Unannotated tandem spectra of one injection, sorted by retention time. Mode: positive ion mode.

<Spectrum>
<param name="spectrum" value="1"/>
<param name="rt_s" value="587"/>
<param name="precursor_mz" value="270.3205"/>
<masses>113.069 139.113 139.152 153.050 172.085 196.175 239.090 257.299 268.261 270.318</masses>
<heights>47 66 52 71 69 62 59 79 52 999</heights>
</Spectrum>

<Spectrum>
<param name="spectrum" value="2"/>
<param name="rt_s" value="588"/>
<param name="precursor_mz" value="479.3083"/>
<masses>97.095 98.984 116.996 124.936 145.087 151.053 267.171 435.356 443.437 477.313</masses>
<heights>41 999 39 99 41 41 75 58 50 54</heights>
</Spectrum>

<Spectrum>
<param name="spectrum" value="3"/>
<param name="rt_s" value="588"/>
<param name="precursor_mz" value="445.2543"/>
<masses>183.066 258.148 275.119 326.029 341.196 379.157 399.168 399.242 414.436 443.331</masses>
<heights>197 212 204 174 235 189 220 779 250 999</heights>
</Spectrum>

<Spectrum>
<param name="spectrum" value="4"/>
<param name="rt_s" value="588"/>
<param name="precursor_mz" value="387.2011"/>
<masses>87.043 120.025 218.143 283.162 339.385 341.213 385.146 385.267 385.350 387.201</masses>
<heights>57 41 48 111 52 46 55 266 55 999</heights>
</Spectrum>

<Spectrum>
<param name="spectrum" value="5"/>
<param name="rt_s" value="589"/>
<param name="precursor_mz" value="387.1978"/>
<masses>127.078 216.927 278.999 339.349 341.196 368.386 371.178 385.223 385.276 387.200</masses>
<heights>61 77 119 44 322 47 53 42 154 999</heights>
</Spectrum>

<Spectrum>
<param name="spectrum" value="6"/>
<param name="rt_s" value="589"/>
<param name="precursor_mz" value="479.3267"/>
<masses>98.985 116.998 124.938 267.183 268.182 311.136 314.027 329.151 435.362 479.328</masses>
<heights>928 226 300 122 106 120 90 144 319 999</heights>
</Spectrum>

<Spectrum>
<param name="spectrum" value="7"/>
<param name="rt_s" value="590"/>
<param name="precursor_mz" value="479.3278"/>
<masses>98.985 116.993 226.215 267.180 268.201 311.143 421.198 435.356 436.394 441.837</masses>
<heights>999 60 62 179 69 119 80 174 73 67</heights>
</Spectrum>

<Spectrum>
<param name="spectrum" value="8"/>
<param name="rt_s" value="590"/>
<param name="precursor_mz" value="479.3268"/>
<masses>98.985 100.988 156.074 267.174 311.138 329.158 435.364 476.448 477.285 479.325</masses>
<heights>586 64 94 208 104 55 201 56 76 999</heights>
</Spectrum>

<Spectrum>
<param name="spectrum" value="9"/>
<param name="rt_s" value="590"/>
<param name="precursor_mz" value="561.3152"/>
<masses>83.083 124.088 175.135 282.279 299.308 515.314 516.326 559.382 559.517 561.323</masses>
<heights>73 161 94 150 88 96 75 999 360 794</heights>
</Spectrum>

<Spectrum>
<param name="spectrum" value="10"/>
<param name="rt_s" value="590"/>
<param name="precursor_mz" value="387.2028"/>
<masses>202.158 221.798 324.337 339.383 341.191 371.229 385.255 385.285 385.360 387.200</masses>
<heights>60 32 34 51 111 41 179 162 36 999</heights>
</Spectrum>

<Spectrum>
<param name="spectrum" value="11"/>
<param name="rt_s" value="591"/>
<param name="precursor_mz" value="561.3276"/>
<masses>140.070 175.117 310.309 457.276 516.334 539.786 558.544 559.378 559.515 561.330</masses>
<heights>60 69 213 124 89 57 72 763 365 999</heights>
</Spectrum>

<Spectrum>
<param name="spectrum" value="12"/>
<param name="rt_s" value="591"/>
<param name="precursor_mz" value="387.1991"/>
<masses>282.238 285.129 299.065 321.321 340.351 341.197 343.210 371.236 385.254 387.200</masses>
<heights>114 102 67 99 59 102 62 139 307 999</heights>
</Spectrum>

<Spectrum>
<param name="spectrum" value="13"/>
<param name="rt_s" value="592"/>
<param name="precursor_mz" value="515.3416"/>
<masses>85.049 98.983 235.160 257.272 264.269 283.263 336.815 435.356 445.826 512.515</masses>
<heights>621 999 864 945 837 756 837 783 729 918</heights>
</Spectrum>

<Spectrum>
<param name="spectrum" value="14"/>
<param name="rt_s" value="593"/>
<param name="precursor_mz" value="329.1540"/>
<masses>124.088 155.098 205.046 209.123 239.243 245.112 283.154 302.824 311.185 329.159</masses>
<heights>71 148 83 148 92 80 151 114 86 999</heights>
</Spectrum>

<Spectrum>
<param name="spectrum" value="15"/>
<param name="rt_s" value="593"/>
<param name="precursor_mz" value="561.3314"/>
<masses>98.988 124.085 282.282 310.311 457.276 473.292 515.298 559.379 559.511 561.326</masses>
<heights>60 90 138 129 68 68 83 999 176 839</heights>
</Spectrum>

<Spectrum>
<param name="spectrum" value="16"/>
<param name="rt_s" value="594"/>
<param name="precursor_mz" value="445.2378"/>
<masses>167.053 180.110 299.134 371.239 399.233 417.248 429.092 443.297 443.329 445.239</masses>
<heights>62 86 81 69 332 59 96 433 239 999</heights>
</Spectrum>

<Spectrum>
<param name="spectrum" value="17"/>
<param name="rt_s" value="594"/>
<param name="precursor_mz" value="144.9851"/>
<masses>121.967 122.959 123.964 131.960 144.984</masses>
<heights>999 25 21 162 123</heights>
</Spectrum>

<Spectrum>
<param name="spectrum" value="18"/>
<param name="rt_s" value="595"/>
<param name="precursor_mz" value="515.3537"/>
<masses>84.046 98.985 129.057 256.267 332.146 346.007 349.173 469.310 513.470 515.355</masses>
<heights>141 77 36 44 50 41 38 68 39 999</heights>
</Spectrum>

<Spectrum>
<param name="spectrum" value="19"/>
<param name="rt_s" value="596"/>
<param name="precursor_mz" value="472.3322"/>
<masses>98.984 161.099 189.112 229.132 267.168 309.134 409.337 425.288 470.423 472.335</masses>
<heights>999 220 275 193 284 183 156 174 183 834</heights>
</Spectrum>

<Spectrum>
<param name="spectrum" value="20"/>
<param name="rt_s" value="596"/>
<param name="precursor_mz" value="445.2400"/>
<masses>171.101 321.138 353.225 385.043 399.237 400.241 417.257 443.292 443.337 445.242</masses>
<heights>79 68 66 77 174 75 116 143 356 999</heights>
</Spectrum>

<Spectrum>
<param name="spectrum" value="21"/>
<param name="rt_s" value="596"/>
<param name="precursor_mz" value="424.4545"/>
<masses>80.950 87.046 133.083 199.092 200.201 231.146 239.148 422.234 422.365 424.451</masses>
<heights>85 116 85 79 164 108 74 108 63 999</heights>
</Spectrum>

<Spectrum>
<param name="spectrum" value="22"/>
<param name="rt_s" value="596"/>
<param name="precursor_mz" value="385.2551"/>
<masses>126.096 142.160 184.887 206.083 242.112 338.336 339.314 341.203 383.280 385.259</masses>
<heights>284 345 506 210 333 382 345 641 728 999</heights>
</Spectrum>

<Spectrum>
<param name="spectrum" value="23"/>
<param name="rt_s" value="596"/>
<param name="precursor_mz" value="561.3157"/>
<masses>124.089 282.279 427.300 456.047 457.297 479.318 515.317 559.376 559.511 561.323</masses>
<heights>93 87 100 87 87 127 160 919 227 999</heights>
</Spectrum>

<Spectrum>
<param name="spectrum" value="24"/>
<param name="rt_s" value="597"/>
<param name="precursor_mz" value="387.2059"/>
<masses>191.090 260.199 272.124 283.149 295.188 341.193 341.697 385.256 385.293 385.360</masses>
<heights>144 215 144 366 157 751 111 999 346 118</heights>
</Spectrum>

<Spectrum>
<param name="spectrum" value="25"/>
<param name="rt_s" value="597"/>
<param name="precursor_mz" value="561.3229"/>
<masses>124.085 282.278 310.310 429.320 469.311 479.332 515.316 559.382 559.518 561.326</masses>
<heights>61 158 77 54 77 59 97 847 219 999</heights>
</Spectrum>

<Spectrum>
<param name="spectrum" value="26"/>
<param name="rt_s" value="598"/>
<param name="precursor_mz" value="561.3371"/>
<masses>90.971 124.085 226.955 282.281 310.305 457.288 501.710 515.319 559.377 559.514</masses>
<heights>55 129 107 155 177 56 56 173 999 295</heights>
</Spectrum>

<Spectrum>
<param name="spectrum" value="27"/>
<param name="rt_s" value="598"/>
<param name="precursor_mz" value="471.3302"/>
<masses>87.048 137.065 139.976 163.147 190.902 281.150 468.985 469.309 469.358 471.328</masses>
<heights>77 77 62 62 79 59 55 119 104 999</heights>
</Spectrum>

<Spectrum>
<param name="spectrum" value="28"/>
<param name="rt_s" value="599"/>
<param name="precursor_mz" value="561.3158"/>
<masses>89.062 282.274 310.301 415.223 479.330 515.321 520.323 559.148 559.382 559.514</masses>
<heights>58 111 86 58 72 123 65 63 999 220</heights>
</Spectrum>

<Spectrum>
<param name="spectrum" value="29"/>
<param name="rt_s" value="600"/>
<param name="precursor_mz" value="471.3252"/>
<masses>111.116 249.166 423.894 468.283 468.348 468.387 468.550 469.235 469.314 471.331</masses>
<heights>57 48 69 48 46 50 50 46 65 999</heights>
</Spectrum>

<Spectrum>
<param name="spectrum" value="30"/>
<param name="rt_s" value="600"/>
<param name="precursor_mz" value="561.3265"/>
<masses>90.978 282.284 310.310 479.326 515.322 559.385 559.476 559.520 559.585 561.323</masses>
<heights>52 72 78 52 62 599 56 257 51 999</heights>
</Spectrum>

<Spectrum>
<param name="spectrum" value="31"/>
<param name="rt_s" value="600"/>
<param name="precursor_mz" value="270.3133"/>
<masses>124.081 160.079 270.316</masses>
<heights>53 43 999</heights>
</Spectrum>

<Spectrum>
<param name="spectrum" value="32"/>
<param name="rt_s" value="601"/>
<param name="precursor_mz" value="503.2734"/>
<masses>98.981 162.902 339.245 361.307 444.339 459.000 475.285 501.335 501.378 501.610</masses>
<heights>428 489 489 510 510 550 428 428 999 510</heights>
</Spectrum>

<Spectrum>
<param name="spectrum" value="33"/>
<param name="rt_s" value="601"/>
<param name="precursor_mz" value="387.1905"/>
<masses>85.057 109.067 168.074 241.193 327.173 341.197 371.227 385.217 385.259 385.302</masses>
<heights>197 131 151 210 164 263 164 217 999 309</heights>
</Spectrum>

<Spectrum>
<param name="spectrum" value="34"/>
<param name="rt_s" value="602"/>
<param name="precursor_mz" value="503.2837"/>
<masses>107.969 329.321 415.231 457.278 458.989 459.218 476.310 501.304 501.383 503.282</masses>
<heights>34 42 49 132 35 43 50 80 185 999</heights>
</Spectrum>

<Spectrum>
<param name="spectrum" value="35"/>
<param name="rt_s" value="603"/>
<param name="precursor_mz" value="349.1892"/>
<masses>80.025 195.124 347.171</masses>
<heights>813 558 999</heights>
</Spectrum>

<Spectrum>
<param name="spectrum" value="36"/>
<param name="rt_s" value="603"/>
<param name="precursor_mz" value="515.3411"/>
<masses>82.946 98.984 250.143 266.053 267.168 267.983 312.293 427.250 481.327 513.377</masses>
<heights>383 999 315 410 493 356 410 301 369 342</heights>
</Spectrum>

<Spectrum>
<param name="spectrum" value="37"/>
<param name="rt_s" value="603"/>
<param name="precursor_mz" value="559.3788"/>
<masses>84.045 125.083 457.282 473.274 515.311 516.322 556.357 557.372 557.720 559.379</masses>
<heights>74 65 124 70 129 181 107 201 68 999</heights>
</Spectrum>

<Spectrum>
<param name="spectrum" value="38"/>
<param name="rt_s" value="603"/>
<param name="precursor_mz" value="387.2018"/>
<masses>106.971 134.105 163.000 225.008 261.065 341.192 343.192 385.198 385.252 387.200</masses>
<heights>58 75 64 82 64 116 54 64 447 999</heights>
</Spectrum>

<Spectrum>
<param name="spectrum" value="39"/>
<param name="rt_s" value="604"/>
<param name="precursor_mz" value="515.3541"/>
<masses>101.097 159.116 232.069 252.059 468.573 507.820 512.476 513.372 513.492 515.352</masses>
<heights>51 71 57 65 67 65 69 57 75 999</heights>
</Spectrum>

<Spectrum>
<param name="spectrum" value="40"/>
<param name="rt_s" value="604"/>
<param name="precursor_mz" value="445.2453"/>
<masses>97.066 107.968 133.092 149.133 235.129 399.231 404.970 443.302 443.333 445.240</masses>
<heights>74 61 70 59 55 241 66 243 284 999</heights>
</Spectrum>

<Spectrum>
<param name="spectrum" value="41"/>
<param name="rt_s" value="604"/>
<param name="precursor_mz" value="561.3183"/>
<masses>282.281 310.320 372.238 404.229 457.271 479.319 515.322 559.384 559.513 561.325</masses>
<heights>152 53 66 48 77 61 117 635 404 999</heights>
</Spectrum>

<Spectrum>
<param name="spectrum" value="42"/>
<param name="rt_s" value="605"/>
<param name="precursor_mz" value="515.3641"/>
<masses>133.085 256.242 274.284 283.259 322.972 383.810 476.982 479.321 493.163 512.385</masses>
<heights>613 999 886 636 636 817 681 659 636 636</heights>
</Spectrum>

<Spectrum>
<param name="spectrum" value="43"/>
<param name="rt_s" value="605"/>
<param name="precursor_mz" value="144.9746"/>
<masses>76.965 83.052 118.068 121.966 122.964 123.023 123.962 131.960</masses>
<heights>38 40 33 999 48 36 50 164</heights>
</Spectrum>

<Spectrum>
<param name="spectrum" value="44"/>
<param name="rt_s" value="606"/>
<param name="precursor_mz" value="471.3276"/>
<masses>84.042 123.116 128.106 283.919 409.252 427.264 445.969 468.426 469.251 471.331</masses>
<heights>44 60 49 48 42 49 53 86 60 999</heights>
</Spectrum>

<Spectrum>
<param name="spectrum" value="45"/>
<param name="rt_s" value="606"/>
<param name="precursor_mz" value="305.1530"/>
<masses>91.053 98.956 259.032 264.981 303.117 303.145 303.272 305.156</masses>
<heights>43 46 41 39 48 248 67 999</heights>
</Spectrum>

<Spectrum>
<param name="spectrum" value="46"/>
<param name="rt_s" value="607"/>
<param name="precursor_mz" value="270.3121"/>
<masses>168.149 228.068 260.305</masses>
<heights>473 421 999</heights>
</Spectrum>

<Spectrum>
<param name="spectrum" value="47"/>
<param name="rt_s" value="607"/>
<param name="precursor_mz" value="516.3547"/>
<masses>84.041 98.984 299.056 329.164 347.032 349.281 369.019 416.314 469.314 516.354</masses>
<heights>208 204 139 104 109 104 152 152 182 999</heights>
</Spectrum>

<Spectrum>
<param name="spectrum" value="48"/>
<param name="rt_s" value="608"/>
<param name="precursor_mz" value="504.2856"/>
<masses>98.989 107.963 288.774 437.177 438.149 457.283 458.289 501.388 502.360 504.287</masses>
<heights>182 160 150 198 160 374 166 251 203 999</heights>
</Spectrum>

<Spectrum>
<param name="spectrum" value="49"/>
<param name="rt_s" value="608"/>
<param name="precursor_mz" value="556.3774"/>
<masses>87.042 124.089 265.028 311.302 355.054 509.404 553.336 553.857 554.294 554.430</masses>
<heights>831 455 317 623 346 465 633 485 544 999</heights>
</Spectrum>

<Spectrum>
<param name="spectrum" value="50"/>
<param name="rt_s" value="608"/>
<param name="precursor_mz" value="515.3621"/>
<masses>84.044 98.987 101.061 175.068 212.946 300.829 411.276 447.014 512.393 512.509</masses>
<heights>870 403 999 419 580 500 564 386 435 306</heights>
</Spectrum>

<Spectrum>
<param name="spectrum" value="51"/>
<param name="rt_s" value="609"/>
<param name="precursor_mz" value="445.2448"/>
<masses>107.964 162.994 177.135 342.818 399.232 406.939 417.246 443.253 443.334 445.244</masses>
<heights>50 49 50 58 133 69 72 46 90 999</heights>
</Spectrum>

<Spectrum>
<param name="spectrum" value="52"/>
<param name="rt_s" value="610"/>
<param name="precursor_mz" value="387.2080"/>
<masses>88.075 184.982 197.055 252.193 337.975 340.851 341.190 371.224 385.256 385.281</masses>
<heights>113 131 131 127 145 131 839 113 999 624</heights>
</Spectrum>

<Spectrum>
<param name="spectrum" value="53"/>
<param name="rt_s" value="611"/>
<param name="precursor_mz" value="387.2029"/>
<masses>110.029 168.075 341.183 342.196 384.191 385.108 385.263 387.199</masses>
<heights>41 25 48 39 29 39 182 999</heights>
</Spectrum>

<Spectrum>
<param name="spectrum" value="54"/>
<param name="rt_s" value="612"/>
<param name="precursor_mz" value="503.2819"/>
<masses>123.078 244.171 250.183 399.226 411.288 457.267 458.281 501.339 501.380 503.287</masses>
<heights>77 82 82 82 87 151 85 167 236 999</heights>
</Spectrum>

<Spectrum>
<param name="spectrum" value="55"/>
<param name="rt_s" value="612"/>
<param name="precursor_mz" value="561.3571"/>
<masses>282.277 310.304 458.268 479.328 515.315 558.523 558.569 558.756 559.382 559.529</masses>
<heights>94 75 81 88 162 84 83 73 999 413</heights>
</Spectrum>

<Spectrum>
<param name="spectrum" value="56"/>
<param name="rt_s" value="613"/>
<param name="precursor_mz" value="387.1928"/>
<masses>136.113 176.984 235.024 281.169 283.182 295.186 341.199 343.191 384.687 385.257</masses>
<heights>211 179 154 203 211 276 292 154 276 999</heights>
</Spectrum>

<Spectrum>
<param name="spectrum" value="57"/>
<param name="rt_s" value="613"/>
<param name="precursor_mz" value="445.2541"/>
<masses>89.060 140.042 270.955 388.205 399.239 402.383 418.306 442.449 443.291 443.331</masses>
<heights>186 168 168 205 192 180 168 168 800 999</heights>
</Spectrum>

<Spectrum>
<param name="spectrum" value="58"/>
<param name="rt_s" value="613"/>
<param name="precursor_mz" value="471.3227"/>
<masses>81.070 87.044 132.984 210.122 215.151 316.189 404.970 427.260 469.329 471.329</masses>
<heights>54 51 64 56 54 56 58 76 60 999</heights>
</Spectrum>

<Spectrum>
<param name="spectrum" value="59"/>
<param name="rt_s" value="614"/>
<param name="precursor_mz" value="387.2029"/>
<masses>81.033 119.083 268.266 284.153 341.193 364.061 383.403 385.261 385.340 387.200</masses>
<heights>59 53 29 51 77 31 42 233 35 999</heights>
</Spectrum>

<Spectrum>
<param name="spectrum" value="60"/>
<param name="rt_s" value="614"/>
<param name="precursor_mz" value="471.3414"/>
<masses>84.081 195.122 282.817 353.170 379.124 404.965 468.538 469.278 469.324 469.382</masses>
<heights>800 714 942 999 685 999 885 999 856 714</heights>
</Spectrum>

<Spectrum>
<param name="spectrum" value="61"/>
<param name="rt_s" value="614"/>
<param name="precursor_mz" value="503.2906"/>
<masses>116.996 130.058 263.161 369.902 437.196 457.228 457.271 459.461 501.335 503.284</masses>
<heights>42 43 43 42 63 54 141 50 108 999</heights>
</Spectrum>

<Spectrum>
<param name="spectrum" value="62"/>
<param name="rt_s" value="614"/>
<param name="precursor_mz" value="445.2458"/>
<masses>143.015 222.979 241.211 299.140 341.201 399.236 400.237 443.307 443.341 445.239</masses>
<heights>52 50 53 57 55 88 57 176 132 999</heights>
</Spectrum>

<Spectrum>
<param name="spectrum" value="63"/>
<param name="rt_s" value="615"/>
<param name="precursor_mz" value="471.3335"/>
<masses>121.066 149.131 177.112 334.973 343.222 451.380 468.416 469.216 469.318 471.329</masses>
<heights>64 61 56 51 73 61 152 120 162 999</heights>
</Spectrum>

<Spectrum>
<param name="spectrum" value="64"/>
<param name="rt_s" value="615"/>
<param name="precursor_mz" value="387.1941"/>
<masses>102.092 225.116 295.156 317.210 341.193 345.242 360.072 385.258 385.290 387.199</masses>
<heights>63 42 72 53 116 42 55 204 168 999</heights>
</Spectrum>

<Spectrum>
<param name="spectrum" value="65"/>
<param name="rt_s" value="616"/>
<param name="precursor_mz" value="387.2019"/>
<masses>80.948 158.969 177.109 283.148 299.160 319.018 341.190 342.181 385.260 387.203</masses>
<heights>72 80 56 51 64 85 123 67 680 999</heights>
</Spectrum>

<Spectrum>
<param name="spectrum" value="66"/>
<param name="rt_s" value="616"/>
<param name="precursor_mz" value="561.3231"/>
<masses>164.917 282.279 299.306 310.310 515.306 546.086 559.294 559.381 559.517 561.323</masses>
<heights>46 62 75 92 96 44 48 689 485 999</heights>
</Spectrum>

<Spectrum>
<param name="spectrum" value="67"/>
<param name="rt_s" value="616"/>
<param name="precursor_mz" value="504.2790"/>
<masses>98.983 222.188 288.919 359.816 399.236 411.277 437.179 457.285 501.344 501.381</masses>
<heights>849 500 450 649 799 666 549 999 549 716</heights>
</Spectrum>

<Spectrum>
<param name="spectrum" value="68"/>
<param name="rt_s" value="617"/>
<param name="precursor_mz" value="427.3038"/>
<masses>80.945 190.904 208.912 256.164 258.889 335.118 336.325 389.105 425.282 427.304</masses>
<heights>40 43 51 34 32 53 38 38 38 999</heights>
</Spectrum>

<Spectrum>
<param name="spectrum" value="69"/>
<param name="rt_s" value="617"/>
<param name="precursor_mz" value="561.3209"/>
<masses>106.967 135.006 281.837 310.309 375.371 517.315 557.889 559.384 559.518 561.325</masses>
<heights>50 41 51 57 60 40 44 672 240 999</heights>
</Spectrum>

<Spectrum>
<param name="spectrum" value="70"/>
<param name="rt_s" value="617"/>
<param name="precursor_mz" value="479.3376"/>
<masses>98.987 177.135 233.173 242.869 285.179 293.009 311.131 332.889 476.261 476.362</masses>
<heights>423 730 538 461 404 673 999 692 500 500</heights>
</Spectrum>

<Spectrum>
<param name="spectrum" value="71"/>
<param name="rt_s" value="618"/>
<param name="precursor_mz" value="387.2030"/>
<masses>78.979 80.949 186.074 261.067 283.146 341.193 359.212 369.361 385.255 387.201</masses>
<heights>42 60 48 52 56 152 78 76 263 999</heights>
</Spectrum>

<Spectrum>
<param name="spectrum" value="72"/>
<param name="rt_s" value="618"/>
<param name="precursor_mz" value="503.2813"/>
<masses>101.072 371.232 399.247 400.225 437.198 457.275 458.292 465.847 501.371 503.285</masses>
<heights>62 49 53 49 69 97 78 56 150 999</heights>
</Spectrum>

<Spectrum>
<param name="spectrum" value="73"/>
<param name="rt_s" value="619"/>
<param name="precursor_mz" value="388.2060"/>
<masses>89.062 135.115 243.135 277.008 295.184 342.200 371.199 386.263 386.296 388.200</masses>
<heights>128 128 111 124 107 124 124 226 158 999</heights>
</Spectrum>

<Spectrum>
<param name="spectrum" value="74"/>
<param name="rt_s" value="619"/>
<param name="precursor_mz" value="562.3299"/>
<masses>281.294 310.315 457.275 479.317 559.381 559.519 560.066 560.382 560.518 562.331</masses>
<heights>155 271 301 125 999 489 146 453 367 856</heights>
</Spectrum>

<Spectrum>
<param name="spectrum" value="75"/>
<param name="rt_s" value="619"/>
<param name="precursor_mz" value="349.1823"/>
<masses>227.096 227.201 334.305 347.166 347.343 349.186</masses>
<heights>55 55 92 204 126 999</heights>
</Spectrum>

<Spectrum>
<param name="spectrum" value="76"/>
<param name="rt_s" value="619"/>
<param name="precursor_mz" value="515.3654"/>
<masses>84.080 125.062 221.199 283.263 312.101 427.259 457.345 469.313 512.512 513.524</masses>
<heights>592 481 684 481 647 555 481 999 573 500</heights>
</Spectrum>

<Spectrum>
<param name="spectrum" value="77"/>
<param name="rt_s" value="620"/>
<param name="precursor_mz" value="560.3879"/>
<masses>88.046 134.019 220.923 243.103 479.320 515.307 516.325 539.330 557.373 560.384</masses>
<heights>283 233 266 225 366 358 391 291 300 999</heights>
</Spectrum>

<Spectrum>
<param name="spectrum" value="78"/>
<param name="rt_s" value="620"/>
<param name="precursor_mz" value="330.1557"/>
<masses>175.043 264.892 271.094 283.150</masses>
<heights>861 861 999 827</heights>
</Spectrum>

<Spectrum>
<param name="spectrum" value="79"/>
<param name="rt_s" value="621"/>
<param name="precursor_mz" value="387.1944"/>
<masses>123.080 148.941 260.054 283.150 299.066 341.192 385.217 385.264 385.344 387.196</masses>
<heights>59 67 51 80 51 106 57 587 51 999</heights>
</Spectrum>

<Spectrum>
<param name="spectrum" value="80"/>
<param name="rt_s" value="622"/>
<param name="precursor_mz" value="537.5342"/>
<masses>101.071 281.297 282.280 283.281 299.308 479.329 534.582 535.332 535.574 537.526</masses>
<heights>124 202 999 235 336 145 111 121 175 824</heights>
</Spectrum>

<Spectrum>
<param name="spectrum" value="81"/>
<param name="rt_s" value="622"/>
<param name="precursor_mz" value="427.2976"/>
<masses>191.035 208.997 231.072 274.244 291.136 340.298 361.137 386.972 425.659 427.303</masses>
<heights>55 121 118 66 124 61 83 66 63 999</heights>
</Spectrum>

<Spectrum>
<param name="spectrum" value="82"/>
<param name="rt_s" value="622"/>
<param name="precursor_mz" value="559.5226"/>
<masses>87.042 123.056 201.034 341.203 505.341 515.320 516.324 557.371 557.601 559.521</masses>
<heights>224 59 92 72 59 165 171 239 86 999</heights>
</Spectrum>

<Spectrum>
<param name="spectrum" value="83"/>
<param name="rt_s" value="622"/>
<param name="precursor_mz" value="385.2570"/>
<masses>90.977 114.092 117.040 234.230 283.156 323.964 338.324 341.193 383.275 385.256</masses>
<heights>137 124 137 144 163 124 229 405 999 620</heights>
</Spectrum>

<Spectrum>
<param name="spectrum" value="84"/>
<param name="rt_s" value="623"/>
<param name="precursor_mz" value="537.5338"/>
<masses>199.124 208.039 282.278 283.285 299.303 354.308 381.801 479.324 522.475 537.530</masses>
<heights>91 61 999 119 210 85 63 129 63 591</heights>
</Spectrum>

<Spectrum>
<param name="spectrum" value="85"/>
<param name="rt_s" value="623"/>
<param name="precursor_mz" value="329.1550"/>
<masses>83.087 90.979 110.018 142.122 158.967 256.269 262.895 281.867 295.230 329.156</masses>
<heights>84 69 48 84 55 65 74 57 53 999</heights>
</Spectrum>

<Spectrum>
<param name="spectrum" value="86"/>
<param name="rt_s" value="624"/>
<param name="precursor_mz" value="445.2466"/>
<masses>107.968 117.073 187.036 244.061 399.231 400.256 442.462 443.249 443.293 443.338</masses>
<heights>280 193 184 175 631 333 219 465 964 999</heights>
</Spectrum>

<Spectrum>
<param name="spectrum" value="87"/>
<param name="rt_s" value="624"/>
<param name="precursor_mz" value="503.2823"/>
<masses>201.173 237.184 277.113 399.238 457.270 458.288 459.274 501.335 501.371 503.281</masses>
<heights>70 45 50 83 50 57 56 106 72 999</heights>
</Spectrum>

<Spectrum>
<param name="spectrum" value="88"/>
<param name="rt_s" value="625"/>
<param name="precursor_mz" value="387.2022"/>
<masses>182.086 216.132 254.136 283.147 341.197 371.234 385.043 385.171 385.253 387.201</masses>
<heights>31 33 35 31 57 29 53 40 188 999</heights>
</Spectrum>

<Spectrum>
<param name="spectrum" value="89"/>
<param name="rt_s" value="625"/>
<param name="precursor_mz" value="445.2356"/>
<masses>93.068 206.881 277.912 283.262 399.235 401.223 442.458 443.291 443.334 445.242</masses>
<heights>40 39 29 31 76 31 58 160 86 999</heights>
</Spectrum>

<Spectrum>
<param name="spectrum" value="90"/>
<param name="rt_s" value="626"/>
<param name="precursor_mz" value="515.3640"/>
<masses>252.267 343.060 375.030 411.286 419.232 457.348 472.493 512.269 513.345 513.520</masses>
<heights>649 724 699 749 699 849 874 699 999 849</heights>
</Spectrum>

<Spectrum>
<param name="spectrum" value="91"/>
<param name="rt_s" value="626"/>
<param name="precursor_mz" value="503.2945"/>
<masses>138.061 225.046 354.237 401.247 437.198 438.220 457.286 458.282 485.369 501.369</masses>
<heights>559 699 599 639 659 619 999 520 599 599</heights>
</Spectrum>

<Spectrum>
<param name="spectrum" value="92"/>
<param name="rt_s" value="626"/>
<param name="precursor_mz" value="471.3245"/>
<masses>98.984 126.090 347.899 348.224 403.206 468.420 468.963 469.220 469.428 471.331</masses>
<heights>53 57 55 60 49 122 66 45 53 999</heights>
</Spectrum>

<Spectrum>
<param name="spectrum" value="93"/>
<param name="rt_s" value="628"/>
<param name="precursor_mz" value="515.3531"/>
<masses>101.059 160.957 311.200 340.283 374.179 429.982 471.327 513.347 513.526 515.348</masses>
<heights>67 75 77 52 52 62 52 80 80 999</heights>
</Spectrum>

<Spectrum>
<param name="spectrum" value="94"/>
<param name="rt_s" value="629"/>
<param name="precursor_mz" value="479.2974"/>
<masses>124.936 148.122 157.029 267.143 268.170 281.905 311.129 465.328 476.300 477.264</masses>
<heights>682 413 286 508 428 397 999 301 428 381</heights>
</Spectrum>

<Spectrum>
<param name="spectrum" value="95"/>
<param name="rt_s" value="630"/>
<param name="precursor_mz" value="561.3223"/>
<masses>559.379 559.425 559.518 561.322</masses>
<heights>83 29 999 131</heights>
</Spectrum>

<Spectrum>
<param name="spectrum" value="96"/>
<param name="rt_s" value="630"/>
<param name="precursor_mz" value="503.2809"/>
<masses>279.003 283.170 367.216 399.230 443.188 457.284 458.285 480.983 501.336 503.279</masses>
<heights>57 73 55 94 82 176 68 59 94 999</heights>
</Spectrum>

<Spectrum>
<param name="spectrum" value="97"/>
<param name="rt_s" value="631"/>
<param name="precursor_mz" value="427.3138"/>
<masses>156.016 177.157 215.033 268.223 337.239 387.188 397.208</masses>
<heights>552 788 999 500 578 525 500</heights>
</Spectrum>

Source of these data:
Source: Homo sapiens
Mass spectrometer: maXis impact HD
Method: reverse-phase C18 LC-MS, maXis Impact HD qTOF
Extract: 90% ethanol-water
Material: stool (fecal swab)
Study: American Gut Phase 1 - Metabolomics
